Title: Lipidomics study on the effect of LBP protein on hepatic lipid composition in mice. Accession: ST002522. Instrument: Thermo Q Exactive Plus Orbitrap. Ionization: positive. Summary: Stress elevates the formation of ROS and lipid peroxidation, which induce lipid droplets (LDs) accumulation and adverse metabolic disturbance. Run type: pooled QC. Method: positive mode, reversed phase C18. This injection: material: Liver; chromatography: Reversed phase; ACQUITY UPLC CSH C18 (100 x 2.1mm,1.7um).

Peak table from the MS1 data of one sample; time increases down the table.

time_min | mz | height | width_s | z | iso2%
19.30 | 1433.3605 | 1.4e6 | 6 | 1 | 54
19.30 | 1525.4230 | 1.4e6 | 6 | 1 | 66
19.30 | 1499.4079 | 4.6e5 | 6 | 1 | -
19.35 | 894.8536 | 5.0e5 | 113 | - | -
19.42 | 331.1619 | 5.3e5 | 123 | - | -
19.44 | 1527.4388 | 1.6e6 | 7 | 1 | 70
19.46 | 1593.4909 | 7.8e5 | 5 | - | -
19.49 | 1501.4231 | 3.1e6 | 7 | 1 | 72
19.63 | 1595.5013 | 8.1e5 | 6 | 1 | 81
19.63 | 1530.4568 | 3.9e5 | 6 | 1 | -
19.65 | 1569.4865 | 1.4e6 | 7 | 1 | 66
19.65 | 923.8863 | 4.2e5 | 106 | - | -
19.72 | 228.1062 | 1.3e6 | 154 | - | -
19.74 | 317.1463 | 5.5e5 | 125 | - | -
19.74 | 765.5813 | 3.9e5 | 138 | - | -
19.93 | 239.2260 | 4.1e5 | 122 | - | -
20.00 | 857.7608 | 1.8e6 | 120 | 1 | -
20.00 | 311.1277 | 3.4e5 | 108 | - | -
20.02 | 829.7299 | 1.0e6 | 113 | - | -
20.16 | 764.5781 | 6.5e5 | 153 | - | -
20.16 | 920.7761 | 6.2e5 | 8 | 1 | -
20.18 | 830.7334 | 6.3e5 | 102 | - | -
20.32 | 859.7685 | 3.5e5 | 112 | - | -
20.34 | 277.9116 | 4.3e5 | 25 | - | -
20.39 | 873.7342 | 4.1e5 | 11 | 1 | -
20.41 | 365.1073 | 1.4e6 | 25 | 1 | -
20.41 | 295.9581 | 6.3e5 | 32 | - | -
20.41 | 216.9240 | 4.8e5 | 22 | - | -
20.46 | 345.8992 | 6.4e5 | 32 | 1 | -
20.55 | 481.8752 | 3.5e5 | 26 | - | -
20.58 | 848.7745 | 1.1e7 | 8 | 1 | -
20.58 | 900.8052 | 1.1e7 | 6 | 1 | -
20.58 | 930.8520 | 3.2e6 | 6 | 1 | -
20.58 | 928.8354 | 2.7e6 | 6 | 1 | -
20.58 | 932.8663 | 2.2e6 | 5 | 1 | -
20.58 | 946.8835 | 1.6e6 | 5 | 1 | -
20.58 | 960.8996 | 1.4e6 | 5 | 1 | -
20.58 | 920.7741 | 1.4e6 | 9 | - | -
20.58 | 958.8844 | 1.3e6 | 7 | 1 | -
20.58 | 927.7440 | 1.3e6 | 6 | 1 | -
20.58 | 824.7739 | 1.2e6 | 8 | 1 | -
20.58 | 944.8701 | 1.1e6 | 9 | 1 | -
20.58 | 822.7583 | 9.6e5 | 8 | 1 | -
20.58 | 931.7757 | 8.5e5 | 8 | 1 | -
20.58 | 862.7907 | 7.1e5 | 8 | 1 | -
20.58 | 603.5387 | 6.5e5 | 8 | - | -
20.58 | 956.8686 | 6.0e5 | 11 | - | -
20.58 | 890.8237 | 5.9e5 | 11 | 1 | -
20.58 | 954.8497 | 5.9e5 | 11 | - | -
20.58 | 918.8522 | 5.9e5 | 9 | - | -
20.58 | 219.1978 | 5.6e5 | 12 | - | -
20.58 | 933.7902 | 5.5e5 | 11 | - | -
20.58 | 888.8075 | 5.5e5 | 9 | 1 | -
20.58 | 935.8075 | 5.5e5 | 11 | - | -
20.58 | 1741.5351 | 5.5e5 | 11 | - | -
20.58 | 232.1168 | 4.2e5 | 38 | - | -
20.58 | 599.5074 | 3.8e5 | 8 | - | -
20.58 | 488.8754 | 3.4e5 | 22 | - | -
20.60 | 872.7754 | 1.0e7 | 6 | 1 | -
20.60 | 850.7894 | 8.5e6 | 6 | 1 | -
20.60 | 898.7899 | 6.2e6 | 6 | 1 | -
20.60 | 907.7761 | 4.1e6 | 8 | 1 | -
20.60 | 846.7593 | 4.0e6 | 6 | 1 | -
20.60 | 877.7354 | 3.5e6 | 8 | 1 | -
20.60 | 853.7303 | 3.4e6 | 8 | 1 | -
20.60 | 922.7900 | 3.4e6 | 6 | 1 | -
20.60 | 905.7604 | 3.3e6 | 8 | 1 | -
20.60 | 924.8040 | 3.2e6 | 6 | 1 | -
20.60 | 926.8197 | 3.0e6 | 6 | 1 | -
20.60 | 855.7446 | 2.6e6 | 8 | 1 | -
20.60 | 896.7750 | 2.6e6 | 6 | 1 | -
20.60 | 903.7472 | 2.3e6 | 8 | 1 | -
20.60 | 870.7598 | 1.9e6 | 6 | 1 | -
20.60 | 851.7173 | 1.4e6 | 8 | 1 | -
20.60 | 577.5222 | 1.1e6 | 8 | 1 | -
20.60 | 929.7592 | 1.1e6 | 9 | 1 | -
20.60 | 901.7310 | 9.9e5 | 8 | 1 | -
20.60 | 950.8206 | 9.4e5 | 11 | 1 | -
20.60 | 922.7375 | 8.1e5 | 16 | - | -
20.60 | 875.7148 | 7.5e5 | 9 | - | -
20.60 | 894.7602 | 7.2e5 | 11 | - | -
20.60 | 844.7442 | 6.8e5 | 6 | - | -
20.60 | 945.7326 | 6.1e5 | 19 | 1 | -
20.60 | 886.7930 | 5.1e5 | 8 | - | -
20.60 | 575.5063 | 5.0e5 | 8 | 1 | -
20.60 | 420.8871 | 4.9e5 | 22 | - | -
20.60 | 294.9404 | 4.9e5 | 26 | - | -
20.60 | 413.8870 | 4.1e5 | 30 | - | -
20.60 | 549.8631 | 3.3e5 | 26 | - | -
20.62 | 362.9280 | 1.7e6 | 23 | 1 | -
20.62 | 758.5737 | 1.4e6 | 9 | - | -
20.62 | 869.7047 | 1.4e6 | 16 | - | -
20.62 | 566.8916 | 1.3e6 | 18 | - | -
20.62 | 806.5742 | 1.3e6 | 5 | 1 | -
20.62 | 782.5734 | 1.2e6 | 8 | 1 | -
20.62 | 820.7434 | 7.1e5 | 8 | - | -
20.62 | 770.8553 | 6.2e5 | 16 | 1 | -
20.62 | 784.5881 | 5.6e5 | 5 | - | -
20.62 | 890.7812 | 3.5e5 | 10 | - | -
20.62 | 974.8186 | 3.4e5 | 13 | - | -
